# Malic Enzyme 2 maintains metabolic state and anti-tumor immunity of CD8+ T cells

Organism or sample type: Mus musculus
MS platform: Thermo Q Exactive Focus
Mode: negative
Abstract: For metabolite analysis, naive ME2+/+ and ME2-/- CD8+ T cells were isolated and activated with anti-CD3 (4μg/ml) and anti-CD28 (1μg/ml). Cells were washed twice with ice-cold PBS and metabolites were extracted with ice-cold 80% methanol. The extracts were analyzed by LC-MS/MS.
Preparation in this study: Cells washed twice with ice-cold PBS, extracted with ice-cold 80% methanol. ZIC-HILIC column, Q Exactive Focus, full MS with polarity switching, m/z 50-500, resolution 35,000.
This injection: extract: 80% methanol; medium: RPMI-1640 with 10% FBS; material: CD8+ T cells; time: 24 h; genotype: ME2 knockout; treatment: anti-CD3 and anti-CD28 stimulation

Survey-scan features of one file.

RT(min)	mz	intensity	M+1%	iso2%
2.93	357.102	1.4e5	-	-
2.94	74.007	2.1e6	-	-
2.94	418.070	1.8e6	16	-
2.94	106.041	9.1e5	-	-
2.94	396.088	8.2e5	21	-
2.94	355.074	8.1e5	20	-
2.94	415.095	7.5e5	18	-
2.94	417.075	3.8e5	-	-
2.94	503.048	3.8e5	-	-
2.94	667.192	2.8e5	-	-
2.94	588.025	2.8e5	-	-
2.94	391.051	2.5e5	-	-
2.94	221.119	2.4e5	-	-
2.94	689.173	2.3e5	-	-
2.94	71.991	1.9e5	-	-
2.94	117.035	1.8e5	-	-
2.94	440.052	1.7e5	-	-
2.94	395.067	1.5e5	-	-
2.94	673.003	1.4e5	-	-
2.94	415.016	1.3e5	-	-
2.96	95.025	2.6e5	-	-
2.96	193.049	1.4e5	-	-
2.97	143.108	2.1e6	7	-
2.97	138.020	6.0e5	-	-
2.97	158.061	4.3e5	-	-
2.97	92.026	2.7e5	-	-
2.97	213.150	2.0e5	-	-
2.97	375.291	1.6e5	-	-
2.97	96.009	1.4e5	-	-
2.99	255.114	1.3e6	21	-
2.99	315.255	5.3e5	-	-
2.99	323.108	1.6e5	-	-
2.99	80.965	1.3e5	-	-
3.00	114.936	2.3e6	-	-
3.00	157.124	2.0e6	-	-
3.00	163.077	5.7e5	-	-
3.00	91.022	4.3e5	-	-
3.00	432.313	3.1e5	-	-
3.00	313.239	2.5e5	-	-
3.00	285.208	2.4e5	-	-
3.00	241.051	2.3e5	-	-
3.00	199.134	2.1e5	-	-
3.00	223.038	2.1e5	-	-
3.00	163.040	1.9e5	-	-
3.00	165.056	1.6e5	-	-
3.00	201.114	1.6e5	-	-
3.00	311.223	1.4e5	-	-
3.00	149.061	1.4e5	-	-
3.00	122.033	1.3e5	-	-
3.02	892.609	1.4e6	60	26
3.02	890.593	1.3e6	63	-
3.02	916.609	1.2e6	62	-
3.02	171.103	1.0e6	17	-
3.02	762.509	9.8e5	49	-
3.02	229.135	9.7e5	15	-
3.02	213.026	9.6e5	-	-
3.02	115.077	9.5e5	-	-
3.02	738.509	8.8e5	52	15
3.02	764.525	7.5e5	52	-
3.02	270.208	7.2e5	-	-
3.02	766.541	7.0e5	52	22
3.02	888.578	6.3e5	48	-
3.02	129.092	6.1e5	-	-
3.02	852.614	5.4e5	-	-
3.02	788.525	5.0e5	49	-
3.02	746.514	5.0e5	44	-
3.02	722.515	4.7e5	43	-
3.02	914.593	4.5e5	52	-
3.02	370.109	3.8e5	-	-
3.02	223.036	3.8e5	-	-
3.02	267.091	3.8e5	-	-
3.02	233.093	3.1e5	-	-
3.02	329.234	2.9e5	-	-
3.02	862.562	2.9e5	-	-
3.02	944.640	2.5e5	55	-
3.02	185.119	2.5e5	-	-
3.02	850.599	2.4e5	46	-
3.02	854.593	2.3e5	55	-
3.02	329.095	2.2e5	-	-
3.02	748.530	2.1e5	-	-
3.02	389.116	2.1e5	-	-
3.02	786.510	2.0e5	-	-
3.02	176.072	2.0e5	-	-
3.02	93.509	1.9e5	-	-
3.02	84.009	1.9e5	-	-
3.02	253.145	1.9e5	-	-
3.02	215.166	1.8e5	-	-
3.02	922.580	1.8e5	-	-
3.02	716.525	1.7e5	-	-
3.02	742.541	1.7e5	-	-
3.02	919.626	1.6e5	-	-
3.02	227.129	1.3e5	-	-
3.03	816.578	2.1e6	49	-
3.03	838.562	1.8e6	53	-
3.03	812.546	9.4e5	58	-
3.03	788.547	7.2e5	36	38
3.03	814.562	7.1e5	53	-
3.03	826.562	6.0e5	48	-
3.03	265.075	5.2e5	-	-
3.03	762.531	4.7e5	48	-
3.03	868.572	4.6e5	69	-
3.03	93.398	4.2e5	-	-
3.03	852.578	3.2e5	69	-
3.03	85.030	2.5e5	-	-
3.03	912.578	2.4e5	80	-
3.03	827.602	2.2e5	-	-
3.03	736.515	1.9e5	-	-
3.03	96.288	1.8e5	-	-
3.03	814.525	1.6e5	-	-
3.03	856.572	1.6e5	-	-
3.03	804.578	1.3e5	-	-
3.05	790.562	1.7e6	48	7
3.05	842.557	9.4e5	57	20
3.05	74.991	6.3e5	-	-
3.05	764.546	3.8e5	42	-
3.05	87.045	3.5e5	-	-
3.05	226.182	2.8e5	-	-
3.05	721.482	2.6e5	70	-
3.05	348.276	2.6e5	-	-
3.05	818.557	2.3e5	-	-
3.05	836.546	2.2e5	47	-
3.05	351.103	2.1e5	-	-
3.05	780.556	2.0e5	-	-
3.05	802.562	1.6e5	-	-
3.05	159.085	1.4e5	-	-
3.05	782.536	1.3e5	-	-
3.06	464.316	1.2e6	25	-
3.06	175.116	5.8e5	-	-
3.06	619.290	5.2e5	41	-
3.06	75.009	3.9e5	-	-
3.06	759.567	3.9e5	48	-
3.06	492.347	2.4e5	-	-
3.06	179.038	2.4e5	-	-
3.06	526.296	1.8e5	-	-
3.06	568.269	1.5e5	-	-
3.06	529.314	1.3e5	-	-
3.08	436.284	1.4e6	22	-
3.08	500.279	5.4e5	28	-
3.08	761.584	3.1e5	-	-
3.08	524.279	2.5e5	-	-
3.08	462.300	2.0e5	-	-
3.08	630.379	1.9e5	-	-
3.08	336.328	1.5e5	-	-
3.09	452.279	2.3e6	24	-
3.09	508.342	1.4e6	32	-
3.09	212.075	1.0e6	-	-
3.09	478.295	9.6e5	26	-
3.09	584.358	6.9e5	15	-
3.09	437.268	4.7e5	-	-
3.09	602.348	3.5e5	33	-
3.09	608.395	2.7e5	-	-
3.09	466.331	2.3e5	-	-
3.09	528.311	2.2e5	-	-
3.09	606.379	2.1e5	-	-
3.09	466.295	1.5e5	-	-
3.09	522.358	1.4e5	-	-
3.09	628.364	1.3e5	-	-
3.11	580.363	1.5e6	32	-
3.11	556.327	6.5e5	-	-
3.11	409.237	4.7e5	17	-
3.11	506.326	4.5e5	37	-
3.11	568.363	3.8e5	39	-
3.11	435.253	3.1e5	-	-
3.11	438.300	3.0e5	-	-
3.11	494.326	2.1e5	-	-
3.11	604.364	1.9e5	-	-
3.11	578.348	1.7e5	-	-
3.12	391.286	6.7e5	29	-
3.12	540.332	2.1e5	-	-
3.12	225.150	1.6e5	-	-
3.12	557.322	1.3e5	-	-
3.14	114.936	2.3e6	-	-
3.14	448.308	1.6e6	28	-
3.14	357.062	2.4e5	-	-
3.14	279.081	2.2e5	-	-
3.14	526.166	1.6e5	-	-
3.14	264.158	1.6e5	-	-
3.14	204.067	1.6e5	-	-
3.14	552.332	1.5e5	-	-
3.15	76.970	1.9e6	-	-
3.15	73.030	1.8e6	-	-
3.15	192.067	8.2e5	10	-
3.15	108.996	6.6e5	-	-
3.15	228.161	5.8e5	-	-
3.15	209.046	4.9e5	-	-
3.15	101.061	4.7e5	-	-
3.15	376.134	3.5e5	-	-
3.15	96.978	2.7e5	-	-
3.15	176.039	2.4e5	-	-
3.15	226.552	2.0e5	-	-
3.15	500.470	1.9e5	-	-
3.15	74.025	1.6e5	-	-
3.15	98.025	1.3e5	-	-
3.17	530.111	1.3e6	23	-
3.17	454.112	1.1e6	21	11
3.17	297.135	6.2e5	17	-
3.17	264.552	3.9e5	22	-
3.17	476.094	1.4e5	-	-
3.17	552.093	1.4e5	-	-
3.18	180.992	1.4e5	-	-
3.20	422.329	7.9e5	28	-
3.20	159.010	3.3e5	-	-
3.20	198.966	1.8e5	-	-
3.20	273.917	1.4e5	-	-
3.20	242.104	1.3e5	-	-
3.21	156.991	2.6e5	-	-
3.23	294.904	1.8e5	-	-
3.24	106.041	2.2e6	-	-
3.24	201.026	8.6e5	13	17
3.24	127.001	3.0e5	-	-
3.24	181.010	2.2e5	-	-
3.24	97.041	2.0e5	-	-
3.24	204.914	2.0e5	-	-
3.24	244.906	1.8e5	-	-
3.24	268.925	1.7e5	-	-
3.24	113.022	1.5e5	-	-
3.24	286.891	1.3e5	-	-
3.26	99.007	7.5e5	-	-
3.26	174.993	5.0e5	-	-
3.26	204.971	4.2e5	-	-
3.26	115.040	3.1e5	-	-
3.26	188.940	2.8e5	-	-
3.26	334.897	2.2e5	-	-
3.26	270.943	1.8e5	-	-
3.26	329.884	1.3e5	-	-
3.28	228.932	5.6e5	-	-
3.28	162.960	4.4e5	-	-
3.28	400.869	1.6e5	-	-
3.29	189.008	2.1e5	-	-
3.29	246.982	1.4e5	-	-
3.29	130.088	1.4e5	-	-
3.29	310.878	1.3e5	-	-
3.29	236.993	1.3e5	-	-
3.31	176.984	9.1e5	-	-
3.31	201.020	3.6e5	-	-
3.31	379.882	1.8e5	-	-
3.32	292.923	2.0e5	-	-
3.32	254.962	1.9e5	-	-
3.34	207.946	2.4e5	-	-
3.34	247.938	1.8e5	-	-
3.34	252.931	1.7e5	-	-
3.34	157.087	1.4e5	-	-
3.34	358.895	1.4e5	-	-
3.34	206.950	1.3e5	-	-
3.35	172.958	1.1e6	-	-
3.35	313.910	2.3e5	-	-
3.40	180.927	1.9e5	-	-
3.40	246.898	1.5e5	-	-
3.41	225.912	1.4e5	-	-
3.43	176.976	1.9e5	-	-
3.43	141.015	1.7e5	-	-
3.43	265.904	1.5e5	-	-
3.47	840.578	1.1e6	-	-
3.47	289.102	9.7e5	18	5
3.47	74.007	2.3e5	-	-
3.47	418.070	1.9e5	-	-
3.47	123.902	1.4e5	-	-
3.47	415.096	1.4e5	-	-
3.49	333.092	2.0e6	17	4
3.49	498.291	4.2e5	24	-
3.50	158.061	6.0e5	11	-
3.50	816.578	3.2e5	-	-
3.50	790.562	2.2e5	-	-
3.50	179.038	2.2e5	-	-
3.50	391.051	1.7e5	-	-
3.52	121.030	7.0e5	-	-
3.52	255.114	2.5e5	-	-
3.52	818.594	2.1e5	59	-
3.52	198.893	1.5e5	-	-
3.52	816.534	1.4e5	44	-
3.54	229.135	3.0e5	14	-
3.54	152.940	1.6e5	-	-
3.54	365.072	1.3e5	-	-
3.55	480.311	3.0e5	29	-
3.55	391.286	2.6e5	27	-
3.55	74.962	1.6e5	-	-
3.55	179.038	1.5e5	-	-
3.57	448.308	3.5e5	31	-
3.57	136.892	3.2e5	-	-
3.57	554.348	2.0e5	-	-
3.57	228.161	1.9e5	-	-
3.57	209.046	1.8e5	-	-
3.57	452.279	1.8e5	-	-
3.57	265.075	1.3e5	-	-
3.57	279.081	1.3e5	-	-
3.57	130.993	1.3e5	-	-
3.58	87.009	1.5e6	-	-
3.58	530.111	1.2e6	28	13
3.58	192.067	6.4e5	10	-
3.58	264.552	2.7e5	25	-
3.58	295.820	2.3e5	-	-
3.58	293.823	1.7e5	-	-
3.58	351.103	1.6e5	-	-
3.58	74.025	1.4e5	-	-
3.60	454.112	1.3e6	20	10
3.60	178.051	3.8e5	-	-
3.60	176.039	3.0e5	-	-
3.60	225.927	2.0e5	-	-
3.60	212.840	1.9e5	-	-
3.60	376.135	1.8e5	-	-
3.61	182.930	1.8e6	13	39
3.61	119.947	1.7e6	-	-
3.61	134.895	1.1e6	-	-
3.61	121.944	5.3e5	-	-
3.61	96.970	4.5e5	-	-
3.61	343.090	2.2e5	-	-
3.61	328.757	1.9e5	-	-
3.61	444.675	1.9e5	-	-
3.61	276.978	1.8e5	-	-
3.61	98.967	1.8e5	-	-
3.61	135.895	1.5e5	-	-
3.61	108.979	1.4e5	-	-
3.61	502.634	1.4e5	-	-
3.61	396.088	1.3e5	-	-
3.63	268.801	1.0e6	-	-
3.63	270.799	6.7e5	-	-
3.63	266.804	6.5e5	-	-
3.63	210.843	4.1e5	-	-
3.63	150.887	3.7e5	-	-
3.63	208.846	2.9e5	-	-
3.63	326.760	2.5e5	-	-
3.63	284.775	2.5e5	-	-
3.63	272.796	2.5e5	-	-
3.63	286.773	2.1e5	-	-
3.63	252.037	1.7e5	-	-
3.63	330.919	1.7e5	25	53
3.63	171.889	1.6e5	-	-
3.63	282.778	1.5e5	-	-
3.63	386.716	1.3e5	-	-
3.64	152.884	3.7e5	-	-
3.64	116.973	3.5e5	-	-
3.64	250.982	2.9e5	-	-
3.64	155.911	1.9e5	-	-
3.64	173.005	1.5e5	-	-
3.64	276.932	1.5e5	-	-
3.64	157.908	1.5e5	-	-
3.66	144.870	2.4e5	-	-
3.66	146.867	2.3e5	-	-
3.67	108.902	3.5e5	-	-
3.69	208.935	2.3e5	-	-
3.71	140.976	4.0e5	-	-
3.91	106.041	9.3e5	7	-
4.18	106.041	8.3e5	-	-
4.23	248.080	3.2e5	29	-
4.24	70.946	1.8e6	-	-
4.34	695.653	1.3e5	-	-
4.40	106.041	8.4e5	-	-
4.53	818.550	1.5e5	-	-
4.55	892.565	2.0e5	53	-
4.61	866.550	2.1e5	52	-
4.61	869.569	1.9e5	-	-
4.61	695.653	1.3e5	-	-
4.65	106.041	7.0e5	-	-
4.65	868.567	2.8e5	-	-
4.65	828.570	1.7e5	51	-
4.67	840.534	4.6e5	49	-
4.67	892.609	1.5e5	-	-
4.69	842.550	1.0e6	55	20
4.69	866.593	4.1e5	55	-
4.70	792.557	1.4e5	-	-
4.72	868.609	3.1e5	52	-
4.72	864.578	1.6e5	57	-
4.73	844.567	6.3e5	58	34
4.75	840.578	9.3e5	48	-
4.75	814.518	2.4e5	49	-
4.75	802.554	1.7e5	50	-
4.76	766.541	3.1e5	47	-
4.82	842.590	1.9e5	54	-
4.85	820.543	1.5e5	47	-
4.88	788.502	1.5e5	-	-
4.88	979.350	1.3e5	-	-
4.90	818.550	5.0e5	45	-
4.90	820.566	2.5e5	44	28
4.90	639.668	1.5e5	-	-
4.91	106.041	7.2e5	-	-
4.91	83.025	5.9e5	-	-
4.91	790.518	1.8e5	-	-
4.93	792.534	8.7e5	40	-
4.93	817.580	1.3e5	-	-
4.94	742.541	1.3e5	-	-
4.97	816.577	2.9e5	-	-
4.97	794.530	1.9e5	-	-
4.99	794.549	5.1e5	58	40
4.99	840.246	1.5e5	-	-
5.00	766.518	6.1e5	42	29
5.00	818.593	2.0e5	56	-
5.00	764.502	1.3e5	-	-
5.02	106.041	7.8e5	-	-
5.02	790.562	2.1e5	56	-
5.05	839.658	1.5e5	-	-
5.08	111.020	1.4e5	-	-
5.11	799.344	1.5e5	-	-
5.13	695.653	1.4e5	-	-
5.16	840.325	1.3e5	-	-
5.19	944.014	1.3e5	-	-
5.22	339.201	2.7e5	-	-
5.36	624.996	1.9e5	-	-
5.42	360.460	1.6e5	-	-
5.45	836.345	1.4e5	-	-
5.48	892.753	1.6e5	-	-
